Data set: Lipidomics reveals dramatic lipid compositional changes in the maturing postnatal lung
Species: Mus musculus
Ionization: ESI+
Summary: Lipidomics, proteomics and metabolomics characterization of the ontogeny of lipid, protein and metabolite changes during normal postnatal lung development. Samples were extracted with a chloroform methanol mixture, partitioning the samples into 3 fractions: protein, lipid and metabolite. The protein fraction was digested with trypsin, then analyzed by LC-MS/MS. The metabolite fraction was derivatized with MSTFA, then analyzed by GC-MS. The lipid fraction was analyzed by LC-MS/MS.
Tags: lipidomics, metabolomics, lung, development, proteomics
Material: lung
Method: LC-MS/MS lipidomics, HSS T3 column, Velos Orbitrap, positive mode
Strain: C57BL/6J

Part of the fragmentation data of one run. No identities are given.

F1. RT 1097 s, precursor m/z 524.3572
# M/Z, Relative intensity
183.994, 941
184.987, 291
185.983, 203
504.385, 35
506.305, 1000
506.957, 57

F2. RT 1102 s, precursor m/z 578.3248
# M/Z, Relative intensity
183.977, 37
240.125, 81
321.933, 510
462.230, 42
488.270, 115
517.546, 55
518.301, 625
519.286, 976
526.967, 35
535.668, 65
547.471, 47
560.240, 1000
561.230, 110
569.922, 96

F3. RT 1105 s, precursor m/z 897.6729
# M/Z, Relative intensity
341.267, 83
342.270, 82
343.274, 37
400.340, 730
401.343, 1000
402.346, 544

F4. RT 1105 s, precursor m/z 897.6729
# M/Z, Relative intensity
400.287, 711
401.288, 1000
402.279, 590
496.411, 57
497.324, 90
498.362, 56

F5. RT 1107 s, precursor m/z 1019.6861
# M/Z, Relative intensity
104.107, 212
105.110, 30
184.072, 1000
185.076, 181
186.076, 56
496.337, 100
497.340, 124
498.343, 78

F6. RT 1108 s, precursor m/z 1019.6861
# M/Z, Relative intensity
478.329, 129
479.332, 181
480.369, 104
496.358, 819
497.364, 952
498.387, 713
505.451, 116
511.389, 81
522.390, 626
523.395, 1000
524.371, 763
625.490, 171
626.494, 413
627.439, 397

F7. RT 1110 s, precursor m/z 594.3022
# M/Z, Relative intensity
183.984, 105
431.127, 31
475.248, 79
478.271, 133
534.241, 1000
535.233, 283

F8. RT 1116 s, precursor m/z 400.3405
# M/Z, Relative intensity
84.994, 93
239.174, 132
341.227, 1000

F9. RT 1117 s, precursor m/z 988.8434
# M/Z, Relative intensity
368.206, 196
477.507, 145
492.336, 242
493.600, 171
494.424, 1000
496.335, 579
501.235, 132
510.409, 168
597.417, 181
603.754, 159
789.210, 330
884.625, 161
930.630, 156
944.679, 248

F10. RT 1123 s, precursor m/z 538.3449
# M/Z, Relative intensity
184.036, 1000
397.248, 84
505.160, 127
520.351, 743
521.128, 289

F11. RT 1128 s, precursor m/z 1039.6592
# M/Z, Relative intensity
104.107, 782
146.981, 440
184.072, 74
339.287, 154
459.246, 1000
485.261, 956
518.318, 385
544.333, 552

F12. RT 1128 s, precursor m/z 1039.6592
# M/Z, Relative intensity
459.234, 177
485.235, 170
510.467, 54
518.323, 903
536.440, 38
544.357, 1000
625.494, 61

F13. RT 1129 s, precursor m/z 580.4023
# M/Z, Relative intensity
162.066, 126
183.989, 1000
352.255, 34
364.315, 65
490.321, 43
492.378, 35
519.248, 41
520.281, 164
521.329, 82
522.467, 381
528.460, 56
545.464, 41
562.251, 295
563.660, 75

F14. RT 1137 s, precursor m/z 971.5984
# M/Z, Relative intensity
400.325, 309
459.185, 79
518.235, 1000
572.312, 48
910.462, 675
953.668, 35

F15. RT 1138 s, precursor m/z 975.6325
# M/Z, Relative intensity
480.343, 126
497.074, 122
518.200, 161
599.615, 240
674.273, 156
776.069, 197
799.675, 179
838.575, 126
873.328, 140
874.172, 185
914.435, 1000
916.254, 121
930.478, 133
933.170, 248

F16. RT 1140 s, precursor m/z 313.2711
# M/Z, Relative intensity
81.069, 264
95.122, 347
97.099, 169
109.060, 342
123.061, 210
137.165, 152
204.998, 212
221.240, 137
239.221, 1000
253.212, 192
257.219, 856
267.136, 133
295.273, 429
296.243, 139

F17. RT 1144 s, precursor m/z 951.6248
# M/Z, Relative intensity
167.979, 242
290.974, 125
308.985, 53
321.970, 62
437.201, 1000
498.253, 553
560.195, 544
578.206, 86
657.111, 42
668.690, 40
679.475, 39
829.419, 469
890.425, 45
891.079, 39

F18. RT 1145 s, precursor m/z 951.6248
# M/Z, Relative intensity
437.224, 123
498.235, 1000
560.127, 102
621.224, 40
829.478, 212
890.486, 735
933.518, 71
951.634, 39

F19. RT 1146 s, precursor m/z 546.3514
# M/Z, Relative intensity
184.017, 477
486.291, 35
487.219, 105
528.345, 1000
529.404, 125

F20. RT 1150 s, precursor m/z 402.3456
# M/Z, Relative intensity
84.990, 95
85.993, 49
239.169, 45
240.198, 92
241.235, 64
341.270, 49
342.233, 592
343.208, 1000
344.282, 35
384.256, 50

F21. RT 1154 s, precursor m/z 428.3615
# M/Z, Relative intensity
266.178, 125
267.248, 177
270.116, 186
284.067, 195
285.188, 195
298.164, 136
299.137, 132
312.207, 123
313.161, 107
318.806, 227
340.963, 155
368.262, 512
369.231, 1000
410.262, 124

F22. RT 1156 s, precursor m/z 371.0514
# M/Z, Relative intensity
128.997, 121
147.058, 79
195.020, 203
241.120, 176
259.136, 389
294.980, 93
310.218, 49
311.115, 207
313.109, 46
328.920, 1000
329.845, 49
353.138, 366
354.351, 123
355.031, 315

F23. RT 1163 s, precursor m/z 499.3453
# M/Z, Relative intensity
104.042, 47
184.088, 110
184.976, 68
185.993, 62
392.811, 296
438.198, 91
468.728, 119
469.474, 47
477.712, 48
479.296, 107
481.286, 1000
482.241, 53

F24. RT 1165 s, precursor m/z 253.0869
# M/Z, Relative intensity
138.091, 340
139.127, 50
169.139, 42
178.080, 172
179.011, 39
193.121, 97
194.065, 64
195.137, 116
196.124, 821
207.089, 68
210.183, 39
210.992, 228
235.144, 1000
236.126, 461

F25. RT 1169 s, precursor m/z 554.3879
# M/Z, Relative intensity
184.026, 56
255.195, 69
327.215, 133
413.348, 73
491.503, 66
494.346, 84
495.318, 108
496.312, 1000
502.447, 78
509.415, 130
510.507, 47
511.375, 104
536.312, 388
537.391, 415

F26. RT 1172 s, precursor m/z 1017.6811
# M/Z, Relative intensity
478.329, 134
496.317, 852
504.275, 120
510.481, 55
522.289, 1000
522.957, 55
536.427, 55
599.476, 234
625.384, 276

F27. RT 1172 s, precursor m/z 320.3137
# M/Z, Relative intensity
98.912, 168
151.121, 210
154.106, 168
184.067, 180
184.096, 1000
231.768, 210
238.997, 225
278.963, 385
291.279, 381
303.276, 323

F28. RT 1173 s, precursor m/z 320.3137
# M/Z, Relative intensity
107.065, 228
139.183, 167
151.109, 489
222.092, 216
256.078, 182
260.140, 576
260.947, 418
275.122, 846
277.138, 356
277.931, 297
279.178, 200
292.120, 156
302.230, 1000
303.170, 529

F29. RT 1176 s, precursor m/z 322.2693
# M/Z, Relative intensity
196.167, 124
210.100, 208
220.149, 289
240.091, 120
254.291, 120
262.165, 668
264.202, 100
268.185, 133
276.327, 276
277.182, 1000
278.153, 333
279.255, 107
304.162, 994
305.232, 867

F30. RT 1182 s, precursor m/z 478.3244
# M/Z, Relative intensity
154.998, 19
341.239, 52
342.270, 293
371.131, 16
419.223, 536
420.274, 62
460.360, 27
478.322, 1000

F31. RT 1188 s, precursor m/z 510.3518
# M/Z, Relative intensity
184.013, 1000
437.386, 110
465.346, 31
492.359, 968
493.454, 81

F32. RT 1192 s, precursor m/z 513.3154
# M/Z, Relative intensity
183.984, 236
186.071, 118
351.215, 126
365.152, 120
439.276, 233
453.243, 472
455.027, 219
468.336, 121
471.225, 132
483.699, 134
491.230, 235
495.348, 1000
496.381, 464
504.890, 219

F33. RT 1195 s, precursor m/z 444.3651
# M/Z, Relative intensity
144.886, 237
247.226, 71
265.154, 191
283.237, 71
309.266, 71
367.257, 267
368.231, 73
381.307, 73
385.259, 382
426.266, 180
427.306, 109
429.177, 295
430.403, 69
444.365, 1000

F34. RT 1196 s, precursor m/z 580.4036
# M/Z, Relative intensity
104.106, 397
164.006, 32
184.072, 1000
245.146, 75
258.154, 138
307.128, 110
426.370, 305
506.339, 32

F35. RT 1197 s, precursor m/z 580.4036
# M/Z, Relative intensity
183.979, 373
258.170, 269
368.298, 50
426.447, 1000
427.329, 147
439.428, 177
519.012, 135
520.287, 366
521.390, 203
522.438, 305
528.758, 166
537.331, 235
562.409, 436
563.393, 234

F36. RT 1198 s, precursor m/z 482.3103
# M/Z, Relative intensity
283.114, 204
339.259, 42
340.397, 39
341.242, 210
462.419, 43
464.266, 1000
465.324, 584

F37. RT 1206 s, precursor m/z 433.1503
# M/Z, Relative intensity
215.151, 93
239.271, 99
245.022, 144
271.280, 103
279.169, 308
320.940, 589
322.932, 327
335.203, 1000
359.271, 95
373.169, 102
377.113, 914
391.257, 114
414.698, 91
415.387, 155

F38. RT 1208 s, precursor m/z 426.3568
# M/Z, Relative intensity
157.081, 56
227.169, 58
241.156, 116
247.236, 201
255.295, 158
265.308, 309
269.209, 187
283.176, 284
297.263, 237
311.224, 198
312.206, 79
367.266, 1000
368.241, 216
408.360, 58

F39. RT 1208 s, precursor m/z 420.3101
# M/Z, Relative intensity
169.096, 60
175.145, 63
215.152, 60
227.130, 83
229.195, 46
269.283, 132
283.269, 84
293.234, 322
311.211, 659
329.223, 69
385.352, 243
402.299, 109
403.271, 1000
420.316, 48

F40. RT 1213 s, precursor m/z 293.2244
# M/Z, Relative intensity
138.120, 117
164.110, 111
178.129, 137
201.129, 104
209.154, 91
211.137, 82
221.151, 1000
223.101, 127
236.144, 798
237.191, 115
250.186, 383
251.121, 106
275.176, 167
276.209, 153

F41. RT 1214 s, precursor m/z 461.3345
# M/Z, Relative intensity
267.147, 157
308.249, 231
343.209, 205
361.234, 164
387.276, 476
401.267, 606
402.149, 223
403.319, 201
419.260, 406
425.306, 628
443.279, 1000
444.327, 922
445.091, 177
452.507, 219

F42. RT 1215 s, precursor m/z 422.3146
# M/Z, Relative intensity
195.131, 89
295.268, 68
313.209, 120
331.272, 281
349.264, 180
359.104, 116
363.168, 1000
364.299, 82
377.251, 922
378.253, 81
386.347, 87
387.265, 169
404.274, 329
405.285, 679

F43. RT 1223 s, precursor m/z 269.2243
# M/Z, Relative intensity
153.107, 39
185.197, 59
187.051, 44
195.172, 89
199.146, 60
209.161, 117
210.090, 66
212.174, 42
213.082, 74
227.164, 104
233.162, 155
241.131, 86
251.099, 1000
252.002, 163

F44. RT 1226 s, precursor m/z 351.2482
# M/Z, Relative intensity
109.101, 17
123.079, 10
153.848, 8
167.858, 8
179.104, 8
182.078, 7
187.867, 8
234.191, 10
277.199, 10
295.211, 29
307.058, 8
313.222, 24
351.244, 1000

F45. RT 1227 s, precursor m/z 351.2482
# M/Z, Relative intensity
137.134, 87
169.127, 140
221.127, 148
239.145, 142
268.949, 130
277.224, 472
288.106, 91
291.155, 311
292.232, 131
293.175, 393
305.129, 203
315.301, 174
333.172, 1000
334.272, 342

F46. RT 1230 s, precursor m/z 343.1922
# M/Z, Relative intensity
100.992, 57
145.162, 64
211.030, 49
231.193, 144
233.152, 49
240.249, 135
243.070, 129
269.087, 138
283.282, 301
284.266, 170
299.222, 57
307.299, 54
325.231, 1000
326.383, 160

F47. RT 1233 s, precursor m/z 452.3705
# M/Z, Relative intensity
177.170, 61
193.194, 58
273.269, 61
283.112, 99
291.296, 78
311.218, 61
337.263, 74
389.219, 207
392.221, 56
393.252, 139
407.335, 171
434.346, 111
435.399, 284
452.367, 1000

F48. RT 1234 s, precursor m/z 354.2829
# M/Z, Relative intensity
103.066, 1000
175.067, 653
336.243, 95
337.212, 340

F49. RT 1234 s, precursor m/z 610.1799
# M/Z, Relative intensity
149.044, 141
167.054, 66
184.072, 50
221.083, 228
239.093, 148
281.050, 101
285.008, 328
299.060, 201
344.975, 43
355.068, 1000
400.982, 93
415.034, 96
418.993, 96

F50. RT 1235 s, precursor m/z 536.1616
# M/Z, Relative intensity
104.107, 60
149.044, 427
167.055, 183
184.072, 1000
221.083, 78
223.062, 65
225.041, 48
239.093, 62
281.049, 433
299.060, 936
341.016, 55
344.975, 263
359.026, 136
415.035, 251

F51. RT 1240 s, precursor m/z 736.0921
# M/Z, Relative intensity
172.023, 207
349.244, 48
676.020, 1000
677.143, 52
718.048, 293
719.137, 151

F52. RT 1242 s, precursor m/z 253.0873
# M/Z, Relative intensity
98.121, 36
138.066, 324
169.066, 38
178.184, 167
193.122, 66
194.138, 59
195.031, 178
196.132, 721
207.209, 34
210.995, 234
217.213, 44
235.121, 1000
236.187, 448

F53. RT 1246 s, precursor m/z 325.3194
# M/Z, Relative intensity
179.206, 61
181.063, 64
183.119, 49
206.181, 44
210.201, 75
251.110, 148
265.153, 423
266.142, 72
267.218, 161
269.198, 82
280.260, 427
295.236, 108
307.256, 1000
308.202, 216

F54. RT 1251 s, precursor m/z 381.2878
# M/Z, Relative intensity
189.161, 45
203.119, 44
204.176, 56
205.089, 63
247.160, 49
269.148, 81
270.132, 71
271.189, 249
287.181, 212
288.181, 255
289.199, 876
307.163, 61
361.338, 51
363.233, 1000

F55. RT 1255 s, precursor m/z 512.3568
# M/Z, Relative intensity
104.107, 461
105.110, 160
184.072, 1000
185.076, 391
186.076, 300
494.348, 95
512.358, 203

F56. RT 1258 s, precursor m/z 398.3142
# M/Z, Relative intensity
199.142, 50
227.146, 39
237.301, 44
255.121, 60
281.147, 40
299.083, 1000
335.164, 68
338.362, 93
339.230, 346
340.108, 41
353.259, 145
367.880, 42
380.162, 488
381.240, 226

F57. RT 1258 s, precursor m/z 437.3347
# M/Z, Relative intensity
266.282, 1000
284.293, 364
364.259, 77
420.285, 379

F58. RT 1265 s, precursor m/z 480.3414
# M/Z, Relative intensity
104.050, 855
124.941, 96
180.945, 492
184.004, 188
240.103, 912
339.247, 247
417.241, 87
419.157, 37
420.463, 42
421.242, 180
435.383, 75
462.271, 1000

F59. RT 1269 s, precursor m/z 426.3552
# M/Z, Relative intensity
227.111, 50
241.121, 119
247.210, 115
255.075, 115
265.182, 267
269.106, 156
283.100, 212
297.220, 207
311.208, 143
325.162, 60
367.207, 1000
368.214, 108
408.264, 93
409.265, 50

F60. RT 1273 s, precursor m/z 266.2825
# M/Z, Relative intensity
165.080, 43
174.090, 68
180.114, 37
194.137, 74
204.944, 60
206.119, 50
207.130, 67
208.204, 190
209.098, 1000
220.260, 53
223.035, 56
224.010, 58
248.133, 912
249.012, 97

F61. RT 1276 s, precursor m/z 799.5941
# M/Z, Relative intensity
400.317, 216
445.305, 224
498.326, 151
519.272, 1000
520.361, 236
551.209, 191
587.848, 203
717.319, 177
725.671, 722
726.483, 417
738.660, 480
739.493, 318
781.569, 447
789.652, 184

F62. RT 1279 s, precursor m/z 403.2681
# M/Z, Relative intensity
188.105, 36
228.137, 73
283.261, 437
284.265, 934
293.224, 41
311.234, 92
388.217, 34
403.270, 1000

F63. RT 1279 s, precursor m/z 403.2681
# M/Z, Relative intensity
187.196, 60
228.245, 74
255.186, 53
269.121, 137
283.226, 853
284.234, 1000
293.221, 217
311.234, 693
329.226, 219
343.168, 108
345.177, 89
358.271, 50
385.220, 477
386.322, 140

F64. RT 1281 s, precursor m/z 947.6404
# M/Z, Relative intensity
645.444, 987
669.093, 464
782.382, 367
841.122, 533
861.471, 373
864.712, 431
886.451, 1000
888.433, 387
896.232, 565
905.290, 435
915.498, 704
929.630, 532
931.616, 454
938.983, 549

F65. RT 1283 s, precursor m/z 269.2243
# M/Z, Relative intensity
131.127, 127
157.034, 201
171.068, 363
173.157, 153
185.086, 414
187.103, 267
199.077, 631
201.102, 264
213.083, 388
223.157, 189
227.077, 348
233.184, 202
241.191, 200
251.121, 1000

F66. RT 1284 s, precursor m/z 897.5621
# M/Z, Relative intensity
284.293, 222
292.965, 175
317.996, 143
330.980, 343
417.237, 172
460.267, 198
484.207, 126
515.196, 123
522.222, 192
540.231, 439
558.241, 221
571.225, 1000
793.459, 142
811.469, 223

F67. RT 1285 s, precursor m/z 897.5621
# M/Z, Relative intensity
417.217, 94
460.313, 1000
461.313, 34
583.261, 138
614.206, 184
805.609, 61
823.482, 34
836.452, 379
837.487, 40
854.549, 79
879.621, 89
880.643, 34

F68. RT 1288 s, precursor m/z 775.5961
# M/Z, Relative intensity
494.261, 158
495.315, 108
496.240, 131
641.721, 83
671.597, 211
690.283, 101
701.503, 1000
702.569, 209
714.688, 317
715.366, 287
716.522, 97
745.411, 104
757.475, 334
758.546, 321

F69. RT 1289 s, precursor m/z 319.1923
# M/Z, Relative intensity
121.101, 6
135.116, 8
149.132, 7
163.147, 6
301.252, 5
319.193, 1000

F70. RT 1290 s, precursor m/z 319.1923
# M/Z, Relative intensity
133.030, 117
207.144, 193
221.074, 124
245.185, 111
249.162, 114
259.219, 156
262.173, 182
273.180, 167
276.288, 165
277.198, 126
283.234, 181
287.234, 187
301.103, 1000
302.096, 190

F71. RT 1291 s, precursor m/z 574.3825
# M/Z, Relative intensity
183.956, 1000
500.267, 36
513.249, 41
528.989, 39
556.358, 917
557.384, 30

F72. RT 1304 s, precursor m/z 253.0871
# M/Z, Relative intensity
111.148, 31
138.111, 341
139.148, 34
169.060, 38
178.150, 199
193.069, 129
195.047, 219
196.121, 749
197.023, 55
210.028, 46
211.086, 214
235.169, 1000
236.143, 437

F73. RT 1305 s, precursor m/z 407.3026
# M/Z, Relative intensity
215.128, 59
217.157, 70
295.187, 83
296.263, 134
297.192, 250
313.251, 207
314.203, 384
315.227, 1000
325.181, 360
333.239, 112
361.292, 111
365.170, 54
389.246, 890
390.238, 88

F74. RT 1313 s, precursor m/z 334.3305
# M/Z, Relative intensity
95.060, 181
109.075, 48
135.092, 54
257.314, 40
290.277, 45
300.821, 39
305.293, 913
317.293, 1000

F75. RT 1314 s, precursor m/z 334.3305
# M/Z, Relative intensity
89.035, 56
97.099, 50
107.081, 580
151.077, 91
222.128, 67
243.258, 202
274.217, 81
277.277, 126
289.178, 1000
299.130, 55
305.309, 239
316.368, 349
317.188, 463
318.200, 112

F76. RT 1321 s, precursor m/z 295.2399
# M/Z, Relative intensity
175.125, 109
185.163, 204
199.176, 146
203.157, 234
211.156, 147
213.175, 166
221.153, 110
223.153, 100
225.152, 127
227.138, 152
239.162, 238
253.141, 202
277.107, 1000
278.204, 103

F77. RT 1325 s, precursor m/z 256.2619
# M/Z, Relative intensity
88.102, 155
152.149, 124
156.053, 223
172.224, 78
182.046, 111
196.205, 204
198.194, 86
199.148, 317
210.215, 91
214.112, 204
215.136, 136
238.136, 1000
239.090, 202
247.119, 220

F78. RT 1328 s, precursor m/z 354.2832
# M/Z, Relative intensity
103.043, 1000
175.007, 704
336.366, 97
337.235, 376

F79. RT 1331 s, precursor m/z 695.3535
# M/Z, Relative intensity
184.115, 689
328.975, 111
353.327, 181
548.282, 175
553.457, 114
591.437, 94
593.103, 92
619.444, 118
636.412, 133
637.421, 125
651.285, 105
664.825, 127
677.532, 1000
678.499, 169

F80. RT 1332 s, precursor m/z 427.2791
# M/Z, Relative intensity
129.078, 124
247.303, 112
255.173, 49
269.110, 1000
283.146, 85
287.131, 162
312.255, 64
324.249, 221
353.262, 174
367.267, 669
368.268, 456
369.238, 51
409.144, 170
410.270, 105

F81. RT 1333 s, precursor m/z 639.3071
# M/Z, Relative intensity
337.021, 32
338.025, 34
393.084, 49
394.088, 76
395.089, 79
471.120, 34
526.180, 157
527.183, 347
582.243, 222
583.245, 1000
639.308, 127

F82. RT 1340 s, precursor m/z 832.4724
# M/Z, Relative intensity
195.000, 439
196.123, 776
266.882, 176
355.121, 1000
429.172, 173
502.432, 338
503.177, 205
659.474, 512
660.446, 373
692.266, 176
729.239, 301
772.169, 164
773.420, 197
814.721, 273

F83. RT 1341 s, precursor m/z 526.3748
# M/Z, Relative intensity
183.997, 307
184.992, 124
185.977, 92
469.080, 209
470.081, 1000
507.370, 38
508.337, 399

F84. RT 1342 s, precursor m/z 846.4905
# M/Z, Relative intensity
184.095, 155
210.239, 399
283.254, 287
659.340, 135
697.603, 117
742.947, 210
764.863, 161
783.595, 146
787.313, 118
795.126, 128
810.623, 146
811.546, 140
828.504, 912
829.558, 1000

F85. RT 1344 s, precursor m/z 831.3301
# M/Z, Relative intensity
194.951, 1000
439.116, 57
491.408, 57
503.195, 83
513.518, 56
515.332, 80
659.265, 58
660.278, 116
771.552, 66
779.532, 71
785.732, 89
787.821, 53
789.535, 101
813.424, 230

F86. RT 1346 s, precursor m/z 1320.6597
# M/Z, Relative intensity
546.383, 65
797.025, 191
992.533, 107
1007.489, 49
1059.011, 1000
1174.643, 36
1217.368, 354
1257.658, 89
1263.472, 105
1268.813, 151
1276.819, 112
1290.673, 103
1302.700, 82
1303.481, 151

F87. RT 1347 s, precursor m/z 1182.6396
# M/Z, Relative intensity
242.094, 72
382.219, 65
487.266, 107
490.364, 415
546.395, 1000
651.319, 54
897.193, 86
916.517, 57
923.360, 34
1042.065, 32
1077.558, 54
1109.000, 153
1126.680, 254
1130.902, 87

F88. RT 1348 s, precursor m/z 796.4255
# M/Z, Relative intensity
523.503, 133
535.531, 295
546.414, 121
659.291, 259
660.289, 125
693.267, 304
694.166, 168
698.615, 153
736.185, 396
737.167, 290
748.361, 131
753.248, 236
778.366, 1000
779.330, 159

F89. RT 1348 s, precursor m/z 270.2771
# M/Z, Relative intensity
158.136, 1000
184.074, 63
210.084, 63
212.238, 31
252.205, 331
253.219, 144
261.192, 107

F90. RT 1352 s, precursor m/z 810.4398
# M/Z, Relative intensity
174.033, 833
447.311, 269
546.312, 475
629.153, 208
659.291, 208
660.407, 204
669.404, 308
707.219, 612
750.302, 323
751.577, 449
765.828, 569
768.045, 244
791.298, 272
792.585, 1000

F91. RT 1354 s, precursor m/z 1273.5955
# M/Z, Relative intensity
525.230, 152
581.227, 368
637.321, 1000
